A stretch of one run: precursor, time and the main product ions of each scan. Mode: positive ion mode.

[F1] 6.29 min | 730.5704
(184.0738,14)
(306.2870,1)
(359.2588,8)
(364.2622,5)
(575.5063,100)
(581.4829,1)
(581.5146,1)
(716.5300,46)
(722.5120,31)
(730.5779,32)

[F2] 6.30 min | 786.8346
(86.0974,2)
(125.0000,4)
(184.0734,100)
(185.0759,43)
(186.0778,23)
(602.5192,3)
(731.6113,7)
(743.6100,19)
(784.0875,11)

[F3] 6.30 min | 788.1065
(124.9999,2)
(184.0732,55)
(185.0761,19)
(186.0776,11)
(187.0807,1)
(786.5959,100)

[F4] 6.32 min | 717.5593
(184.0734,10)
(575.5039,8)
(576.5078,100)
(579.5366,57)

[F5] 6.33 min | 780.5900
(184.0728,10)
(313.2742,12)
(330.2818,1)
(576.5057,4)
(597.4854,2)
(599.5050,100)
(717.5314,3)
(721.4810,3)
(740.5261,51)
(758.5687,1)

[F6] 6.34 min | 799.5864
(184.0732,38)
(185.0765,1)
(785.5965,1)
(790.5798,2)
(796.5877,100)
(799.5958,17)

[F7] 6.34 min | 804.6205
(184.0723,20)
(185.0758,2)
(621.4833,2)
(745.4825,2)
(746.5735,5)
(784.5829,18)
(785.5911,3)
(796.5846,100)
(797.5869,1)
(799.5944,37)

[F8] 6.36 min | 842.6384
(184.0731,18)
(784.5860,100)
(834.6044,22)
(842.6392,23)

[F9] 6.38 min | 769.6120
(184.0729,7)
(185.0758,2)
(186.0777,1)
(327.2898,1)
(579.5350,20)
(580.5381,100)
(628.5296,3)
(748.5406,1)
(752.5527,8)

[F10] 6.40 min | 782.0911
(184.0734,100)
(772.5883,66)
(780.0763,3)

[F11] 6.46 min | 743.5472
(124.9995,3)
(184.0732,100)
(185.0759,19)
(480.3422,2)
(481.3471,2)
(502.3324,4)
(503.3336,4)
(601.5219,12)
(602.5239,46)
(741.2073,5)

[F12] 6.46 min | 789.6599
(184.0731,10)
(570.5202,21)
(580.5355,1)
(602.5234,7)
(694.5171,34)
(730.4877,7)
(731.6074,21)
(743.5773,45)
(753.5905,100)
(772.5833,2)

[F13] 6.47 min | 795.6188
(184.0733,13)
(579.5358,100)
(694.5146,10)
(730.4895,5)
(731.6061,10)
(736.4888,5)
(743.5790,12)
(753.5909,28)
(778.5591,21)
(789.5653,25)

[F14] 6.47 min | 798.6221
(184.0737,68)
(185.0770,15)
(186.0782,6)
(579.5381,100)
(612.5072,5)
(736.5014,6)
(753.5897,10)
(778.5602,14)
(789.5681,11)
(795.5935,94)

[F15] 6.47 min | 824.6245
(184.0734,32)
(185.0764,5)
(186.0782,2)
(579.5373,6)
(766.5768,61)
(795.5925,10)
(798.5955,100)
(824.6135,80)

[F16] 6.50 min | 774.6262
(124.9990,2)
(184.0729,100)
(185.0761,15)
(186.0776,6)
(768.5927,63)
(772.1235,3)

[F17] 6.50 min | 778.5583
(184.0727,18)
(185.0752,5)
(186.0771,2)
(579.5355,16)
(637.5157,16)
(768.5912,4)
(774.5942,100)
(778.5532,29)

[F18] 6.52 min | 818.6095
(184.0729,26)
(760.5850,30)
(810.6027,10)
(815.9954,1)
(818.6055,100)

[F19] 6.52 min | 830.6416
(184.0729,30)
(647.5015,1)
(743.5849,1)
(760.5861,37)
(771.4869,1)
(772.5865,30)
(818.6078,100)

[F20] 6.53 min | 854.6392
(184.0726,18)
(647.4865,3)
(760.5838,28)
(771.4894,5)
(772.5854,88)
(796.5956,15)
(818.6050,100)
(830.5710,48)
(830.6668,22)
(854.6473,25)

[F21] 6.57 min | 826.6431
(124.9987,5)
(184.0727,100)
(184.8557,1)
(478.3367,3)
(496.3419,7)
(504.3481,3)
(577.5236,4)
(760.5879,81)
(768.5933,20)
(826.6359,11)

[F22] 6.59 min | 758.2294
(124.9993,2)
(184.0733,100)
(185.0759,16)
(740.6109,4)
(745.5999,14)
(746.5968,47)
(756.2042,3)

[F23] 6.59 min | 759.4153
(124.9996,2)
(184.0735,100)
(185.0763,21)
(186.0773,6)
(741.6206,2)
(757.2037,2)
(757.6289,1)

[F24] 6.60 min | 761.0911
(86.0969,4)
(124.9995,9)
(184.0725,100)
(184.8556,4)
(184.9604,4)
(185.0747,25)
(496.3402,3)
(497.3425,2)
(758.1592,3)
(759.1641,9)

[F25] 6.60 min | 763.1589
(124.9996,3)
(184.0732,100)
(185.0761,35)
(186.0777,21)
(187.0806,3)
(760.5849,4)
(761.1603,4)
(761.5928,17)

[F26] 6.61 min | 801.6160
(184.0734,27)
(185.0765,11)
(186.0785,8)
(187.0813,1)
(762.5933,18)
(763.5986,100)
(801.6091,19)

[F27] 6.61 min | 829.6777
(184.0728,54)
(185.0768,7)
(186.0778,2)
(219.1752,2)
(465.3547,1)
(762.5930,16)
(763.5952,100)
(771.6183,6)
(801.6127,57)

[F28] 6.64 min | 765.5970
(124.9996,1)
(184.0738,46)
(185.0766,19)
(186.0779,12)
(187.0807,2)
(579.5355,6)
(580.5363,59)
(624.5193,2)
(762.5942,100)
(765.5977,86)

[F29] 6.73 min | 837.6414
(184.0732,96)
(185.0754,13)
(820.6249,100)
(834.9526,3)

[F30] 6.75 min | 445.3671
(69.0719,10)
(123.1176,11)
(135.1147,14)
(139.0746,46)
(163.1394,9)
(165.0573,12)
(193.0848,12)
(307.2890,10)
(417.3771,18)
(445.3705,100)

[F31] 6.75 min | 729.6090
(292.3042,2)
(337.2742,52)
(339.2872,2)
(390.2738,29)
(445.3655,3)
(460.2843,3)
(585.5209,32)
(711.5909,3)
(726.5451,100)
(729.6047,2)

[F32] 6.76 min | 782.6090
(184.0728,27)
(361.2744,33)
(387.2884,3)
(390.2774,21)
(484.2809,3)
(585.5266,2)
(609.5234,15)
(726.5438,12)
(750.5475,100)
(782.5975,97)

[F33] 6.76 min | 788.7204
(86.0971,2)
(124.9995,6)
(184.0728,100)
(185.0752,46)
(186.0770,28)
(525.3740,3)
(526.3754,3)
(750.5496,3)
(782.5972,4)
(786.0989,14)

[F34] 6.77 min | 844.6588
(184.0732,17)
(649.5171,10)
(773.5099,10)
(786.6026,100)
(788.6049,9)
(832.5853,52)
(844.6494,24)

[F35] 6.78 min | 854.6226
(184.0736,15)
(649.5226,2)
(773.5152,2)
(786.6041,100)
(788.6154,2)
(832.5854,14)
(844.6472,20)
(854.6292,23)

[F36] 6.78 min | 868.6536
(184.0726,23)
(786.5983,71)
(810.6014,100)
(832.5820,9)
(844.6445,14)
(854.6267,41)
(868.6526,23)

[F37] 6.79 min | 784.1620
(184.0731,50)
(185.0765,2)
(478.3265,1)
(577.5196,22)
(718.5757,100)

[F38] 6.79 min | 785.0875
(124.9988,1)
(184.0731,63)
(185.0761,6)
(186.0780,1)
(478.3297,1)
(577.5217,17)
(718.5751,100)

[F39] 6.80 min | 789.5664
(124.9996,3)
(184.0733,100)
(185.0762,47)
(186.0778,35)
(187.0806,5)
(718.5770,15)
(784.6059,20)
(785.6057,16)
(786.6081,4)
(787.0949,9)

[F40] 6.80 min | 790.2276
(124.9998,2)
(184.0736,100)
(185.0770,42)
(186.0779,35)
(187.0809,6)
(605.5514,2)
(786.6077,2)
(787.6041,2)
(788.0789,2)
(788.6157,2)

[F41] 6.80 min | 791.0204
(184.0739,100)
(185.0764,47)
(186.0779,46)
(187.0812,11)
(605.5546,3)
(786.5941,4)

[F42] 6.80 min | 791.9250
(184.0739,6)
(185.0767,3)
(186.0778,3)
(341.3051,1)
(651.5355,100)
(789.6125,24)

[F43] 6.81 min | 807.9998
(184.0734,9)
(603.5317,8)
(625.5186,22)
(651.5380,100)
(749.5103,30)
(787.6046,5)
(789.6104,11)
(790.6171,34)
(791.6133,17)
(792.5601,72)

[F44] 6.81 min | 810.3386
(125.0003,6)
(184.0734,100)
(184.9617,5)
(185.0731,4)
(524.3733,6)
(625.5208,4)
(749.5145,5)
(792.5602,4)
(808.0236,16)
(808.5899,14)

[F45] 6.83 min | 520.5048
(159.0655,2)
(236.2398,12)
(252.2625,6)
(252.2791,2)
(254.2400,2)
(256.2763,2)
(264.2718,75)
(282.2778,11)
(502.5060,13)
(520.5123,100)

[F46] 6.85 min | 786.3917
(124.9998,7)
(184.0728,100)
(184.8563,7)
(184.9635,5)
(185.0649,6)
(185.1681,5)
(502.3293,3)
(524.3718,8)
(603.5356,3)
(784.0970,22)

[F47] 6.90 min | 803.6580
(184.0725,32)
(185.0746,1)
(607.5673,2)
(613.5201,2)
(737.5140,2)
(744.5876,2)
(745.5947,26)
(796.6224,100)
(803.6564,36)

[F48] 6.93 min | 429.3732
(149.0952,2)
(163.1119,5)
(165.0910,27)
(177.0899,3)
(191.1068,3)
(205.1222,4)
(219.1391,2)
(301.1418,20)
(413.2680,14)
(429.3741,100)

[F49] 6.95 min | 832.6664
(184.0729,24)
(630.5509,6)
(649.5157,4)
(745.5758,2)
(753.6246,1)
(771.5598,3)
(771.6343,100)
(773.5129,5)
(774.5956,19)
(812.6176,1)

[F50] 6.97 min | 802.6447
(184.0729,33)
(185.0757,4)
(744.5893,5)
(797.6391,100)

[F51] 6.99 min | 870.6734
(184.0729,11)
(812.6163,100)
(818.6101,10)
(870.6702,26)

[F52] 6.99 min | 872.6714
(184.0729,24)
(185.0758,2)
(812.6187,100)
(813.6214,10)
(814.6248,83)
(870.6653,16)
(872.6616,67)

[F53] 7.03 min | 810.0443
(184.0730,56)
(741.4880,1)
(784.5865,5)
(785.5921,3)
(786.6033,1)
(800.5449,2)
(800.6210,100)
(808.0263,1)

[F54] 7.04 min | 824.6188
(184.0729,16)
(185.0761,1)
(766.6108,1)
(800.6199,1)
(810.6049,12)
(821.9938,1)
(824.6241,100)

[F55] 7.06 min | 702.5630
(252.2685,15)
(264.2690,98)
(282.2798,19)
(313.2738,23)
(339.2899,100)
(364.2614,46)
(390.2775,13)
(462.2979,7)
(534.5258,33)
(561.5259,33)

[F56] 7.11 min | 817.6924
(146.9810,1)
(184.0730,19)
(465.3454,1)
(579.5357,4)
(601.5180,9)
(725.5088,15)
(758.5238,2)
(759.6369,29)
(772.6208,2)
(784.5859,100)

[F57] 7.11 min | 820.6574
(184.0726,33)
(637.5452,1)
(725.5134,2)
(759.6360,11)
(761.5386,7)
(762.6013,100)
(784.5846,12)
(817.5900,4)
(817.6814,15)
(818.6038,1)

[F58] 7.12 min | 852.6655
(184.0728,18)
(301.1431,2)
(574.5184,26)
(761.5391,5)
(762.6033,67)
(794.6011,19)
(817.6807,1)
(820.6246,100)
(852.6544,26)

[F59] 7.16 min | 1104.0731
(534.5254,2)
(552.5394,1)
(624.5701,16)
(748.5591,29)
(785.6458,2)
(807.6372,100)

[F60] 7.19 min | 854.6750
(184.0733,18)
(796.6229,14)
(838.6356,100)
(854.6756,4)

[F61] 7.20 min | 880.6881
(184.0724,10)
(796.6230,38)
(822.6336,32)
(838.6340,100)
(854.6765,9)
(880.6823,7)

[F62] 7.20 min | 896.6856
(184.0734,12)
(796.6220,13)
(811.6688,2)
(822.6306,29)
(838.6322,100)
(854.6746,3)
(880.6906,6)
(896.6818,22)

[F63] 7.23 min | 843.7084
(184.0733,22)
(650.5868,20)
(774.5800,32)
(785.6561,81)
(787.6040,4)
(833.6536,100)

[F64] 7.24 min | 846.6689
(184.0734,18)
(774.5797,2)
(785.6573,16)
(787.6031,1)
(788.6179,100)
(833.6525,6)
(843.6874,5)

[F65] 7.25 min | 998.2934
(262.2539,3)
(264.2685,5)
(610.5912,4)
(628.6052,49)
(646.6172,8)
(788.6182,100)
(846.6493,53)
(952.7129,48)
(970.7227,57)
(998.2981,14)

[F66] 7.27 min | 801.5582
(184.0726,31)
(185.0758,7)
(335.2574,6)
(337.2744,51)
(339.2896,8)
(599.5035,100)
(617.5134,42)
(634.5377,37)
(758.5144,4)
(801.5504,12)

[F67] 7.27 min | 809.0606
(184.0728,23)
(599.5036,17)
(617.5142,7)
(626.5806,8)
(634.5436,6)
(749.5636,5)
(750.5718,13)
(801.5405,11)
(801.5728,6)
(801.6639,100)

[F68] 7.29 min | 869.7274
(184.0733,26)
(811.6000,2)
(811.6687,39)
(813.6214,3)
(848.6545,100)

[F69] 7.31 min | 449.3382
(59.0625,92)
(149.0240,3)
(189.0161,2)
(198.9808,2)
(301.1430,79)
(337.2203,7)
(337.2703,8)
(396.2496,2)
(396.2806,2)
(413.2661,100)

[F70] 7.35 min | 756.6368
(184.0732,8)
(236.2369,4)
(558.5599,2)
(576.5648,10)
(605.5523,100)
(615.5712,3)
(617.5143,4)
(639.4991,11)
(738.6215,19)
(746.5850,80)

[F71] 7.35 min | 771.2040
(184.0725,7)
(236.2370,10)
(264.2674,4)
(558.5599,6)
(576.5718,17)
(605.5465,100)
(639.4929,7)
(738.6243,40)
(746.5798,87)
(756.6132,36)

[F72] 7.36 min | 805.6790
(184.0734,31)
(185.0774,2)
(605.5481,1)
(746.5942,4)
(747.6082,4)
(771.6132,1)
(795.6370,2)
(802.5713,3)
(802.6600,74)
(805.6772,100)

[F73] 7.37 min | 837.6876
(184.0727,25)
(632.5637,2)
(653.5472,1)
(654.5490,9)
(765.5765,2)
(778.5460,16)
(805.6750,3)
(824.5775,1)
(824.6523,100)

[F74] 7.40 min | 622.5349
(223.0526,3)
(271.2084,4)
(279.1154,11)
(325.2739,7)
(335.1784,8)
(337.2744,7)
(587.5004,29)
(605.3167,100)
(605.5130,5)
(622.5408,13)

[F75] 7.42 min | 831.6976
(184.0733,24)
(185.0756,1)
(638.5839,6)
(762.5800,11)
(772.6226,1)
(773.6517,43)
(813.6899,1)
(821.6525,29)
(829.0410,1)
(831.6923,100)

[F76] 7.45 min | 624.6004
(59.0627,3)
(285.2424,6)
(311.2592,6)
(313.2746,8)
(339.2898,7)
(549.4885,100)
(567.4988,2)
(584.5256,12)
(589.5134,3)
(624.6050,13)

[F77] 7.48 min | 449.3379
(59.0629,81)
(149.0228,11)
(279.1624,4)
(301.1413,4)
(391.2830,19)
(395.2619,6)
(412.2898,5)
(412.3152,3)
(413.2657,100)
(449.3403,30)

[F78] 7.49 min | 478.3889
(88.1129,66)
(149.0238,7)
(279.1633,5)
(301.1413,5)
(391.2796,11)
(391.2997,4)
(395.2661,6)
(412.2908,10)
(413.2675,100)
(449.3364,42)

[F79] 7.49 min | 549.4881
(198.9649,3)
(301.1430,5)
(367.2652,3)
(391.2881,16)
(396.2781,3)
(412.2875,10)
(413.2646,100)
(449.3413,40)
(478.3902,27)
(549.4885,98)

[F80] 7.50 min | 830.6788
(184.0726,30)
(264.2692,4)
(610.5931,4)
(625.5104,5)
(628.6024,14)
(749.5125,6)
(772.6206,30)
(790.6537,24)
(799.6704,100)
(808.5891,98)

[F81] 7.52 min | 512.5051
(256.2662,9)
(279.0932,12)
(283.2623,16)
(301.1414,96)
(313.2749,9)
(337.2149,8)
(337.2734,19)
(366.2301,6)
(366.2646,33)
(512.5088,100)

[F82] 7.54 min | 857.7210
(184.0721,20)
(185.0757,1)
(615.4969,8)
(631.5670,1)
(643.5300,1)
(660.5617,3)
(772.6163,30)
(799.6678,18)
(850.6702,100)
(857.7192,7)

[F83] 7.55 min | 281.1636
(121.0263,5)
(122.0320,4)
(123.0344,5)
(149.0227,75)
(150.0259,89)
(151.0275,100)
(205.0848,4)
(206.0896,13)
(207.0921,16)
(281.1663,9)

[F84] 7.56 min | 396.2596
(101.0599,7)
(149.0225,58)
(150.0251,85)
(151.0281,100)
(168.0392,5)
(206.0880,5)
(207.0926,11)
(239.1429,4)
(281.1716,9)
(396.2556,16)

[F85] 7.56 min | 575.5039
(135.1157,2)
(149.0235,10)
(150.0264,13)
(151.0277,18)
(205.0827,2)
(206.0954,2)
(207.0899,4)
(281.1612,3)
(396.2631,7)
(575.5026,100)

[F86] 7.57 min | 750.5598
(88.1129,9)
(439.2021,2)
(495.2657,8)
(551.3304,9)
(607.3889,12)
(663.4547,24)
(680.4866,2)
(721.5079,100)
(750.5614,55)

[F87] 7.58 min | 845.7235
(184.0726,23)
(776.5928,2)
(787.6697,100)
(795.6720,2)
(813.6860,20)
(814.6896,1)
(824.6533,22)
(835.6674,9)
(836.6688,2)
(845.7203,20)

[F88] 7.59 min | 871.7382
(184.0726,21)
(787.6698,52)
(813.6855,100)
(824.6483,7)
(835.6738,2)
(845.7173,8)
(871.7379,17)

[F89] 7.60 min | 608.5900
(149.0961,5)
(163.1090,10)
(165.0899,39)
(173.1367,3)
(191.1064,4)
(201.1252,3)
(205.1198,7)
(219.1361,5)
(429.3707,100)
(496.2740,3)

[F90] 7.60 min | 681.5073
(337.2738,26)
(339.2895,30)
(495.2617,3)
(496.2697,10)
(552.3312,13)
(601.5205,50)
(608.3953,22)
(619.5283,14)
(636.5576,28)
(664.4571,100)

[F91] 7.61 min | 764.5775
(496.2748,14)
(552.3330,23)
(579.5330,8)
(601.5177,18)
(608.3958,26)
(636.5564,11)
(664.4583,100)
(681.4934,8)
(685.4380,38)
(764.5668,19)

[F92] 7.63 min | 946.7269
(184.0722,11)
(604.5985,5)
(652.6011,8)
(776.5869,13)
(790.6399,9)
(835.6663,55)
(848.6539,100)
(866.6646,32)
(928.7077,6)
(946.7202,9)

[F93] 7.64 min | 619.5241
(135.1191,3)
(263.2367,2)
(337.2709,8)
(339.2899,10)
(527.4715,3)
(527.4982,5)
(545.4927,6)
(601.5182,56)
(601.5806,3)
(619.5292,100)

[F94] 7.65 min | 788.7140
(86.0972,2)
(124.9995,4)
(184.0728,100)
(185.0753,33)
(339.2914,2)
(392.2930,1)
(730.5801,6)
(770.6642,14)
(786.1593,9)

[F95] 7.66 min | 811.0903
(184.0734,62)
(185.0764,11)
(626.5888,5)
(627.5866,18)
(628.5912,18)
(751.5808,27)
(752.5849,41)
(770.6706,6)
(787.6673,7)
(788.6755,100)

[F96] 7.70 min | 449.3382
(59.0626,77)
(149.0220,19)
(167.0315,4)
(279.1545,6)
(301.1411,16)
(391.2839,26)
(395.2645,10)
(412.2932,9)
(413.2644,100)
(449.3383,18)

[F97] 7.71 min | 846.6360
(184.0730,20)
(601.5189,4)
(602.5847,2)
(620.5973,3)
(641.5128,17)
(782.6569,5)
(787.5596,8)
(788.6702,20)
(800.6577,100)
(846.6366,51)

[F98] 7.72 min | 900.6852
(184.0724,24)
(791.6107,1)
(813.6863,6)
(815.5825,2)
(816.6537,18)
(842.6641,3)
(850.6726,49)
(874.6703,100)
(900.6825,79)

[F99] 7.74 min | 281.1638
(121.0280,8)
(149.0232,100)
(150.0268,12)
(151.0270,15)
(205.0880,2)
(206.0883,1)
(207.0919,3)
(279.1556,1)
(281.1614,2)

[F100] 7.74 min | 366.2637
(88.1130,100)
(101.0608,1)
(121.0264,1)
(149.0233,40)
(150.0260,15)
(151.0279,22)
(206.0889,2)
(207.0890,5)
(281.1646,3)
(366.2665,6)

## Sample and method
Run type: pooled QC
Method: QTOF positive mode
Title: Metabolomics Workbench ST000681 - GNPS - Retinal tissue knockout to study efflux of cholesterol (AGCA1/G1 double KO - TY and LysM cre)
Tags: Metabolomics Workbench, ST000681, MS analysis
